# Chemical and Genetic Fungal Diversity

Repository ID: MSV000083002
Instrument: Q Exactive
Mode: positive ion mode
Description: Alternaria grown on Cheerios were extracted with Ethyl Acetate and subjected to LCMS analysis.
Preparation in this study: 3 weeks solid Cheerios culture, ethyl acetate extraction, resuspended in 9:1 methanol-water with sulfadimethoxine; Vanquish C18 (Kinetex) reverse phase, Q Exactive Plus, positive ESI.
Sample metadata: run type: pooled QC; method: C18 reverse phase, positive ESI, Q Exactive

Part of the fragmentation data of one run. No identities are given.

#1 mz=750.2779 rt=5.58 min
(448.1280,1000) / (392.0655,968) / (449.1311,139) / (336.0032,125) / (393.0683,108) / (345.0158,53) / (374.0551,37) / (489.1552,25) / (391.0580,23) / (419.1745,23) / (334.9948,21)

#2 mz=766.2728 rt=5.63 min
(448.1280,1000) / (392.0655,938) / (569.1691,162) / (336.0032,133) / (449.1310,130) / (393.0683,99) / (525.1797,93) / (345.0158,50) / (374.0551,40) / (524.1722,31) / (496.1790,30) / (570.1722,29) / (350.0551,20)

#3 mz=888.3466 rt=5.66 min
(392.0655,1000) / (448.1280,989) / (336.0032,143) / (449.1310,104) / (393.0684,84) / (345.0157,60) / (527.1223,50) / (456.1094,45) / (374.0551,43) / (423.2155,34) / (569.1688,29) / (489.1548,26) / (391.0605,24) / (334.9947,22)

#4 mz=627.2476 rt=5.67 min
(430.1430,1000) / (627.2477,875) / (406.0939,447) / (398.1166,406) / (325.1404,357) / (473.1851,285) / (274.0645,238) / (276.0802,237) / (294.0909,182) / (431.1461,167) / (352.1115,135) / (370.1219,131) / (390.0626,99) / (380.1061,93)

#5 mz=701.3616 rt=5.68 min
(399.2132,1000) / (383.2184,600) / (177.0519,280) / (245.1508,230) / (229.1559,185) / (341.1351,141) / (400.2165,129) / (384.2218,76) / (325.1401,31) / (316.2841,23)

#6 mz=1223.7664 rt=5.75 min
(616.3655,1000) / (630.3804,532) / (617.3683,127) / (631.3837,67) / (360.2246,27) / (588.3720,22)

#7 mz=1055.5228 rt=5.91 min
(448.1277,1000) / (392.0652,903) / (336.0030,115) / (449.1308,101) / (393.0681,75) / (1055.5208,62) / (345.0155,42) / (374.0549,33) / (858.4155,25)

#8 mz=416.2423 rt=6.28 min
(159.1166,1000) / (120.0654,925) / (200.0915,740) / (102.0548,689) / (398.2290,661) / (416.2401,590) / (297.1844,489) / (271.2054,458) / (398.2690,443) / (74.0600,424) / (199.1478,386) / (119.0854,386) / (188.0551,378) / (173.1323,356)

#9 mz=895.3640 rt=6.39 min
(296.0647,1000) / (459.1766,426) / (297.0695,110) / (460.1799,58)

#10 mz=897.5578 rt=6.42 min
(452.2761,1000) / (450.2607,216) / (453.2794,155) / (468.2710,126) / (236.0889,92) / (434.2657,79) / (296.0649,38) / (257.1872,38) / (451.2640,34) / (297.0685,27)

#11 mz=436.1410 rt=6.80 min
(335.0855,1000) / (336.0885,315) / (119.0854,226) / (307.0952,107) / (373.1011,71) / (336.1337,62) / (306.0462,55) / (111.0803,45) / (436.1417,43) / (251.0698,41) / (120.0887,38) / (83.0490,38) / (55.0545,37) / (308.0986,36)

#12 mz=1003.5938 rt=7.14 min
(609.2601,1000) / (680.3094,919) / (465.1310,824) / (412.1561,348) / (637.2917,290) / (681.3121,191) / (438.1434,178) / (610.2634,178) / (421.1414,112) / (440.1880,106) / (364.0710,98) / (442.2030,98) / (466.1337,96) / (483.2057,79)

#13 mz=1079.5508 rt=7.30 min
(609.2601,1000) / (680.3093,980) / (465.1309,871) / (412.1560,368) / (637.2921,281) / (438.1432,199) / (681.3126,186) / (610.2632,167) / (440.1880,115) / (421.1409,112) / (466.1343,105) / (483.2061,104) / (364.0708,99) / (662.2999,99)

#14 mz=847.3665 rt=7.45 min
(392.0656,1000) / (448.1282,805) / (476.1230,268) / (432.0966,165) / (336.0034,148) / (449.1326,147) / (201.1634,141) / (606.2377,114) / (393.0683,108) / (650.2635,67) / (345.0162,64) / (175.1478,63) / (350.0551,54) / (406.0802,46)

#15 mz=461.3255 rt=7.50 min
(69.0699,1000) / (461.3209,551) / (425.3055,496) / (365.2830,393) / (143.0701,385) / (83.0854,293) / (443.3171,277) / (159.0802,227) / (95.0855,220) / (161.1322,217) / (57.0701,203) / (109.1011,187) / (145.0645,181) / (81.0698,180)

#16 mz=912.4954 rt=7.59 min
(484.2133,1000) / (412.1562,866) / (502.2237,637) / (912.4926,603) / (841.4413,491) / (501.2165,381) / (525.2402,358) / (430.1668,335) / (410.1397,257) / (697.3115,209) / (842.4442,182) / (869.4752,172) / (485.2195,171) / (483.2059,160)

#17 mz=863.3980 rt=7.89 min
(434.1121,1000) / (666.2947,986) / (595.2455,808) / (451.1151,795) / (424.1281,689) / (448.1278,657) / (378.0498,649) / (392.0649,594) / (465.1313,520) / (438.1436,515) / (648.2838,476) / (680.3096,471) / (609.2608,401) / (483.2073,328)

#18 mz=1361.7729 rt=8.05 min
(680.3082,1000) / (609.2592,845) / (465.1303,603) / (637.2908,249) / (412.1556,245) / (681.3109,155) / (438.1429,137) / (610.2623,125) / (421.1407,81) / (440.1877,80) / (364.0706,69) / (442.2026,67) / (662.2987,60) / (210.1483,59)

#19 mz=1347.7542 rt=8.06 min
(666.2941,1000) / (595.2449,888) / (451.1151,546) / (623.2754,255) / (667.2968,197) / (412.1558,168) / (596.2479,138) / (424.1279,136) / (210.1484,83) / (407.1252,75) / (398.1401,72) / (648.2834,66) / (452.1180,54) / (440.1877,54)

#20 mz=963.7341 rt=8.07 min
(210.1484,1000) / (228.1590,453) / (100.1119,291) / (200.1642,168) / (682.4609,145) / (328.2110,135) / (555.3623,79) / (211.1518,67) / (455.3106,45) / (683.4637,33) / (229.1623,30) / (428.2634,21)

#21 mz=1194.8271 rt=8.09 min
(210.1483,1000) / (228.1588,420) / (100.1118,293) / (682.4605,227) / (200.1641,157) / (211.1516,136) / (328.2108,130) / (683.4639,117) / (555.3619,79) / (229.1622,57) / (455.3103,45) / (556.3650,29) / (329.2144,26) / (428.2634,22)

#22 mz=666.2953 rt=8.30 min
(451.1154,1000) / (595.2454,973) / (666.2949,459) / (623.2757,307) / (412.1563,242) / (424.1283,222) / (596.2487,187) / (407.1253,148) / (398.1403,130) / (452.1178,115) / (350.0552,99) / (433.1031,93) / (434.1107,89) / (322.0602,78)

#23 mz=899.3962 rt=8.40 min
(609.2600,1000) / (680.3092,874) / (465.1308,786) / (412.1561,368) / (637.2917,292) / (438.1433,215) / (681.3121,214) / (610.2631,209) / (899.3849,141) / (440.1884,125) / (421.1409,115) / (364.0705,109) / (442.2033,100) / (466.1339,95)

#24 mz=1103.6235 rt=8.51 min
(680.3088,1000) / (609.2598,973) / (465.1306,686) / (637.2913,286) / (412.1558,277) / (681.3116,199) / (610.2628,170) / (438.1433,153) / (440.1878,97) / (421.1410,88) / (442.2026,79) / (364.0707,79) / (466.1338,72) / (662.2991,66)

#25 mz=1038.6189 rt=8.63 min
(609.2601,1000) / (680.3093,983) / (465.1310,724) / (637.2916,287) / (412.1561,286) / (438.1436,165) / (681.3118,161) / (610.2631,156) / (440.1883,97) / (421.1414,90) / (364.0708,86) / (442.2032,82) / (466.1339,71) / (483.2056,71)

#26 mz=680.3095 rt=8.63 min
(465.1310,1000) / (609.2603,992) / (680.3094,499) / (412.1561,409) / (637.2916,294) / (438.1436,256) / (610.2631,217) / (421.1410,146) / (364.0708,146) / (447.1187,141) / (440.1882,136) / (466.1342,127) / (448.1274,117) / (483.2060,116)

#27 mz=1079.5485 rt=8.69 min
(609.2601,1000) / (680.3093,952) / (465.1311,802) / (412.1560,346) / (637.2922,291) / (681.3127,251) / (438.1430,219) / (610.2635,202) / (483.2061,119) / (184.0731,116) / (662.2996,112) / (440.1882,111) / (466.1344,108) / (421.1413,105)

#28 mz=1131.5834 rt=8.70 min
(912.4922,1000) / (1131.5798,839) / (484.2135,783) / (412.1563,692) / (841.4413,521) / (502.2241,487) / (465.1309,308) / (913.4955,294) / (525.2405,292) / (769.3846,240) / (501.2169,231) / (430.1666,227) / (697.3114,220) / (869.4742,173)

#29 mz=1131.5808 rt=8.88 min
(912.4926,1000) / (1131.5804,830) / (484.2138,764) / (412.1565,688) / (841.4420,518) / (502.2245,465) / (525.2408,325) / (913.4954,316) / (465.1314,298) / (769.3846,224) / (501.2172,219) / (697.3120,205) / (430.1673,204) / (609.2606,168)

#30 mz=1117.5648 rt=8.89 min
(1117.5649,1000) / (912.4924,990) / (484.2137,698) / (412.1565,691) / (841.4415,482) / (502.2244,462) / (525.2407,322) / (913.4946,239) / (430.1671,216) / (501.2167,215) / (898.4779,209) / (465.1312,198) / (769.3838,192) / (697.3116,191)

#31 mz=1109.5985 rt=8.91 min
(609.2593,1000) / (465.1313,959) / (680.3091,814) / (412.1563,685) / (501.2171,505) / (912.4943,441) / (894.4825,439) / (637.2923,327) / (484.2136,312) / (483.2066,302) / (430.1669,276) / (438.1429,211) / (841.4409,178) / (440.1881,176)

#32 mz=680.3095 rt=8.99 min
(609.2602,1000) / (465.1310,951) / (680.3094,438) / (412.1561,386) / (637.2917,302) / (438.1436,242) / (610.2631,212) / (364.0710,143) / (421.1410,135) / (440.1882,127) / (466.1342,126) / (447.1183,124) / (483.2056,109) / (336.0759,108)

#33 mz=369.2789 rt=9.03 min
(369.2753,1000) / (95.0854,656) / (109.1011,575) / (173.1323,569) / (107.0854,439) / (145.1010,431) / (119.0854,369) / (121.1011,341) / (93.0698,337) / (270.2337,334) / (69.0699,326) / (187.1477,314) / (229.1565,314) / (159.1167,314)

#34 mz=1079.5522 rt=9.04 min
(680.3097,1000) / (609.2602,982) / (465.1311,786) / (412.1561,350) / (637.2924,296) / (438.1428,216) / (681.3135,209) / (184.0731,170) / (610.2636,163) / (440.1886,125) / (483.2061,121) / (662.2996,109) / (421.1415,104) / (364.0710,97)

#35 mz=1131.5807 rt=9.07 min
(912.4922,1000) / (1131.5797,875) / (484.2135,794) / (412.1561,723) / (841.4415,543) / (502.2241,512) / (913.4950,362) / (525.2404,359) / (465.1310,301) / (501.2169,260) / (769.3846,247) / (430.1667,235) / (697.3123,219) / (869.4734,182)

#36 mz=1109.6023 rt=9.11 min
(609.2593,1000) / (465.1313,924) / (680.3096,887) / (501.2167,658) / (412.1565,634) / (894.4818,490) / (912.4955,375) / (484.2135,340) / (637.2917,309) / (483.2061,291) / (430.1669,288) / (502.2234,253) / (681.3106,219) / (438.1434,214)

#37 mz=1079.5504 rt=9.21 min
(609.2603,1000) / (680.3096,934) / (465.1311,801) / (412.1565,358) / (637.2925,299) / (681.3131,224) / (438.1432,205) / (610.2625,185) / (184.0732,125) / (483.2065,124) / (440.1884,109) / (662.2996,107) / (466.1345,98) / (484.2131,93)

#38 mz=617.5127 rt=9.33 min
(617.5084,1000) / (95.0854,577) / (81.0698,551) / (67.0543,376) / (109.1011,295) / (69.0699,265) / (121.1011,253) / (83.0854,244) / (135.1167,201) / (93.0698,200) / (97.1011,177) / (599.5024,175) / (123.1167,168) / (107.0854,162)

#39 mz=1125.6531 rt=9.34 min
(1125.6526,1000) / (845.4102,338) / (521.3077,81) / (846.4134,68) / (347.0940,68) / (509.1469,65) / (567.1880,62) / (801.5463,34) / (683.3585,27) / (365.1049,20) / (97.0269,20) / (85.0270,20) / (527.1566,18) / (91.0375,16)

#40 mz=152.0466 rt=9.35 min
(111.0200,1000) / (88.0041,385) / (112.0176,274) / (97.0094,122) / (89.0018,104) / (115.9638,89) / (100.0140,65) / (133.9744,51) / (138.9798,47) / (110.0599,44) / (78.9986,39) / (98.0071,32) / (117.9593,23)

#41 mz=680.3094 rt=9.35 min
(609.2604,1000) / (465.1311,965) / (680.3096,480) / (412.1562,398) / (637.2917,304) / (438.1438,240) / (610.2635,204) / (364.0712,137) / (421.1414,132) / (440.1881,126) / (447.1180,124) / (466.1345,121) / (483.2056,104) / (448.1268,102)

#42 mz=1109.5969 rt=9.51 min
(609.2592,1000) / (465.1311,864) / (680.3094,813) / (501.2168,589) / (412.1562,556) / (894.4810,434) / (912.4935,417) / (484.2134,305) / (483.2064,283) / (637.2914,279) / (430.1667,269) / (438.1418,219) / (232.0940,201) / (502.2233,187)

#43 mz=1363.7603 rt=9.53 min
(1363.7661,1000) / (484.2134,383) / (412.1561,305) / (502.2241,231) / (841.4412,200) / (912.4919,173) / (525.2400,172) / (769.3839,131) / (697.3117,109) / (430.1664,99) / (869.4731,90) / (501.2170,87) / (465.1312,85) / (935.4811,77)

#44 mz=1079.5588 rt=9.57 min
(609.2599,1000) / (680.3091,927) / (465.1309,778) / (412.1560,344) / (637.2923,268) / (681.3126,220) / (438.1427,211) / (610.2629,165) / (483.2060,135) / (882.4576,120) / (662.3002,111) / (440.1883,110) / (421.1411,104) / (484.2142,101)

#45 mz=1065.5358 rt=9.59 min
(595.2454,1000) / (666.2949,905) / (451.1155,770) / (398.1407,315) / (623.2770,281) / (667.2992,258) / (465.1310,250) / (424.1275,244) / (596.2487,197) / (609.2604,191) / (680.3097,168) / (648.2842,154) / (868.4312,143) / (412.1570,140)

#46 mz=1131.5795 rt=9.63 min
(912.4921,1000) / (1131.5792,875) / (484.2136,707) / (412.1562,622) / (841.4412,515) / (502.2239,465) / (525.2399,319) / (913.4948,309) / (465.1306,287) / (501.2164,230) / (769.3842,225) / (697.3123,195) / (430.1662,188) / (609.2607,181)

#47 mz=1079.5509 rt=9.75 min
(609.2602,1000) / (680.3094,941) / (465.1311,930) / (412.1562,408) / (637.2925,315) / (438.1428,258) / (681.3144,250) / (662.2998,200) / (483.2057,170) / (610.2632,168) / (440.1885,143) / (448.1275,136) / (484.2136,128) / (882.4489,127)

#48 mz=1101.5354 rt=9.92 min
(703.2989,1000) / (860.3998,720) / (236.0889,233) / (380.2190,194) / (704.3035,194) / (861.4034,180) / (198.1125,159) / (896.4968,146) / (434.2654,127) / (825.4466,106) / (412.1553,98) / (484.2141,89) / (789.3499,82) / (842.3921,81)

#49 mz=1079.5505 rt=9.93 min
(609.2601,1000) / (680.3094,905) / (465.1310,851) / (412.1562,442) / (637.2924,302) / (438.1431,178) / (681.3127,174) / (610.2631,166) / (440.1888,143) / (483.2061,133) / (364.0709,109) / (421.1416,108) / (662.2998,108) / (466.1347,102)

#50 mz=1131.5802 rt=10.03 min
(912.4921,1000) / (1131.5782,900) / (484.2133,716) / (412.1558,672) / (841.4406,520) / (502.2240,454) / (465.1309,333) / (525.2404,317) / (913.4926,276) / (430.1671,238) / (501.2169,236) / (769.3854,227) / (697.3104,224) / (609.2601,203)

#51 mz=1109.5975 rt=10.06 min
(609.2589,1000) / (465.1308,972) / (680.3086,825) / (501.2164,699) / (412.1560,649) / (894.4802,542) / (912.4916,426) / (484.2134,375) / (430.1668,348) / (637.2907,311) / (483.2062,278) / (502.2224,245) / (438.1419,240) / (841.4420,211)

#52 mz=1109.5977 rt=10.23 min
(609.2589,1000) / (465.1312,919) / (680.3092,725) / (412.1562,631) / (501.2166,498) / (912.4931,418) / (894.4813,404) / (484.2139,348) / (637.2917,316) / (430.1664,313) / (483.2063,271) / (841.4412,219) / (438.1429,197) / (823.4308,178)

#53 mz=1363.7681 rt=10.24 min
(1363.7666,1000) / (484.2136,297) / (412.1562,254) / (502.2242,198) / (841.4410,178) / (912.4915,176) / (525.2405,144) / (769.3840,121) / (697.3122,103) / (430.1665,82) / (501.2168,78) / (869.4728,76) / (935.4812,65) / (465.1308,62)

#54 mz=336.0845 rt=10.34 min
(229.9592,1000) / (336.0850,466) / (313.0688,425) / (238.9959,366) / (295.0579,209) / (233.9906,152) / (211.0009,121) / (280.0226,110) / (257.0067,105) / (187.9849,94) / (290.0529,69) / (257.0807,57) / (169.9736,52) / (95.0853,48)

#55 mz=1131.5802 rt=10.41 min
(912.4924,1000) / (484.2136,835) / (1131.5792,791) / (412.1562,755) / (841.4418,549) / (502.2243,542) / (525.2404,413) / (913.4948,346) / (934.4736,342) / (465.1312,302) / (501.2171,271) / (769.3842,269) / (430.1670,248) / (697.3115,245)

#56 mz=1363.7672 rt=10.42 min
(1363.7662,1000) / (484.2137,411) / (412.1561,363) / (502.2241,320) / (841.4409,313) / (525.2399,230) / (769.3842,211) / (912.4915,200) / (697.3111,163) / (869.4739,154) / (501.2169,135) / (430.1672,123) / (935.4827,117) / (607.2446,91)

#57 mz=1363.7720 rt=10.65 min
(1363.7661,1000) / (484.2136,538) / (412.1563,464) / (502.2244,368) / (841.4408,322) / (525.2406,270) / (912.4920,226) / (769.3843,223) / (697.3115,199) / (430.1662,157) / (501.2168,136) / (935.4813,135) / (869.4732,134) / (465.1306,127)

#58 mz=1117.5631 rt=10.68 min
(898.4766,1000) / (1117.5691,567) / (827.4276,458) / (899.4794,294) / (484.2132,239) / (470.1978,239) / (412.1573,203) / (398.1407,192) / (755.3682,190) / (919.7334,189) / (502.2245,182) / (488.2083,180) / (683.2963,162) / (855.4588,141)

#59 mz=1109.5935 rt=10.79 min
(609.2597,1000) / (465.1310,909) / (680.3096,853) / (412.1562,675) / (501.2169,493) / (912.4919,463) / (894.4801,444) / (484.2133,320) / (637.2910,318) / (430.1666,278) / (483.2050,277) / (438.1422,205) / (841.4398,200) / (502.2254,163)

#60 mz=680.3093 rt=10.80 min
(465.1313,1000) / (609.2605,667) / (412.1562,365) / (680.3103,284) / (637.2924,195) / (438.1441,193) / (610.2637,142) / (421.1414,136) / (466.1336,125) / (440.1885,121) / (336.0756,109) / (364.0713,108) / (270.0424,104) / (442.2031,98)

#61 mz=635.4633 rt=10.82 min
(635.4625,1000) / (495.4162,354) / (163.0364,87) / (496.4201,67)

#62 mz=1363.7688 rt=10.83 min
(1363.7656,1000) / (484.2137,438) / (412.1561,360) / (502.2240,285) / (841.4412,266) / (912.4919,237) / (525.2404,218) / (769.3835,168) / (697.3108,142) / (430.1666,130) / (465.1313,128) / (869.4734,117) / (935.4802,107) / (501.2171,105)

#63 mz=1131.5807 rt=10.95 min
(912.4923,1000) / (484.2134,832) / (412.1561,735) / (502.2239,502) / (841.4413,490) / (1131.5804,483) / (525.2404,366) / (913.4951,318) / (501.2167,243) / (465.1309,222) / (430.1668,218) / (697.3118,218) / (769.3846,218) / (869.4740,177)

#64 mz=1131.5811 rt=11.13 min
(912.4919,1000) / (484.2134,740) / (412.1562,632) / (1131.5791,572) / (841.4410,524) / (502.2238,504) / (525.2403,393) / (913.4951,306) / (769.3831,253) / (697.3121,227) / (501.2165,223) / (430.1670,222) / (465.1309,213) / (869.4735,193)

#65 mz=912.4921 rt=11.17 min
(484.2135,1000) / (412.1562,875) / (502.2238,702) / (912.4922,612) / (841.4413,516) / (501.2165,430) / (430.1667,344) / (525.2404,325) / (410.1403,208) / (869.4726,197) / (697.3118,192) / (842.4451,183) / (485.2191,169) / (769.3848,163)

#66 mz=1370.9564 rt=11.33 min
(495.2648,1000) / (663.4520,614) / (551.3274,472) / (439.2022,432) / (607.3898,385) / (496.2682,234) / (664.4548,159) / (383.1420,115) / (552.3323,106) / (608.3943,91) / (708.5084,86) / (440.2070,59) / (327.0774,37)

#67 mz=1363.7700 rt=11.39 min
(1363.7656,1000) / (484.2133,421) / (412.1561,369) / (912.4920,270) / (841.4416,258) / (502.2242,253) / (525.2404,203) / (769.3836,167) / (697.3121,126) / (430.1664,113) / (935.4805,103) / (501.2164,93) / (869.4728,89) / (236.0888,87)

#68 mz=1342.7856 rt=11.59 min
(912.4918,1000) / (484.2136,876) / (913.4948,814) / (502.2235,686) / (412.1562,685) / (841.4406,576) / (501.2173,514) / (525.2405,452) / (842.4440,420) / (430.1668,337) / (769.3830,325) / (485.2180,302) / (697.3096,226) / (894.4814,213)

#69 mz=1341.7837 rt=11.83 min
(912.4921,1000) / (841.4418,514) / (484.2136,453) / (412.1562,390) / (501.2166,328) / (502.2240,318) / (525.2402,267) / (913.4940,266) / (894.4816,227) / (769.3859,174) / (697.3117,171) / (869.4738,170) / (430.1668,168) / (842.4432,125)

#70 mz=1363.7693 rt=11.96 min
(1363.7661,1000) / (484.2134,734) / (412.1564,615) / (502.2240,481) / (841.4423,383) / (912.4926,334) / (525.2408,329) / (485.2176,261) / (842.4460,253) / (769.3843,236) / (913.4952,230) / (697.3121,218) / (501.2170,212) / (465.1309,190)

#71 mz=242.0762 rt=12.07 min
(106.9505,1000) / (242.0762,483) / (200.1178,306) / (199.1156,105) / (184.8885,92) / (95.0854,61) / (200.8628,59) / (200.2376,55) / (174.9379,54) / (168.0578,33) / (178.9595,28) / (100.1118,24) / (71.0857,24) / (90.9766,24)

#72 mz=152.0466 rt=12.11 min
(111.0198,1000) / (88.0041,334) / (112.0175,256) / (115.9637,193) / (78.9988,128) / (91.0086,93) / (89.0018,82) / (69.9934,65) / (117.9591,48) / (138.9797,41) / (79.9965,34)

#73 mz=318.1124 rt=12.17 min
(272.0804,1000) / (295.0961,398) / (290.0909,266) / (254.0693,120) / (318.1131,119) / (277.0857,92) / (273.0837,59) / (313.1068,43) / (236.0576,42) / (296.1003,29) / (229.0743,24) / (211.0637,23)

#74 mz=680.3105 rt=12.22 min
(465.1312,1000) / (609.2614,353) / (412.1569,318) / (466.1345,129) / (421.1408,126) / (637.2933,123) / (440.1875,115) / (270.0415,107) / (364.0705,106) / (680.3091,104) / (288.0533,96) / (438.1427,95) / (442.2016,87) / (147.1166,70)

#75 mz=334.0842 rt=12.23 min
(293.0578,1000) / (288.0525,672) / (270.0420,663) / (334.0843,335) / (311.0684,227) / (158.9737,103) / (294.0611,93) / (252.0305,69) / (289.0556,50) / (271.0449,49) / (176.9842,45) / (287.0559,31) / (312.0714,24)

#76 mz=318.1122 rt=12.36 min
(272.0804,1000) / (272.8545,671) / (290.0910,287) / (244.8596,282) / (254.8439,279) / (295.0959,259) / (295.8687,171) / (253.8803,167) / (276.8967,136) / (254.0692,119) / (277.8593,96) / (278.0479,77) / (197.8908,65) / (277.0475,58)

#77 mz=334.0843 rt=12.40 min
(293.0577,1000) / (288.0524,710) / (270.0419,685) / (311.0683,255) / (334.0842,133) / (158.9736,106) / (294.0617,86) / (252.0305,70) / (271.0450,50) / (289.0556,50) / (176.9842,40) / (312.0720,23)

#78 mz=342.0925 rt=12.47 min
(278.0500,1000) / (319.0764,498) / (301.0659,116) / (279.0522,106) / (296.0610,95) / (342.0921,91) / (295.8914,77) / (109.1012,71) / (277.0537,67) / (166.9817,51) / (320.0789,48) / (277.8599,35) / (95.0853,34) / (314.0560,33)
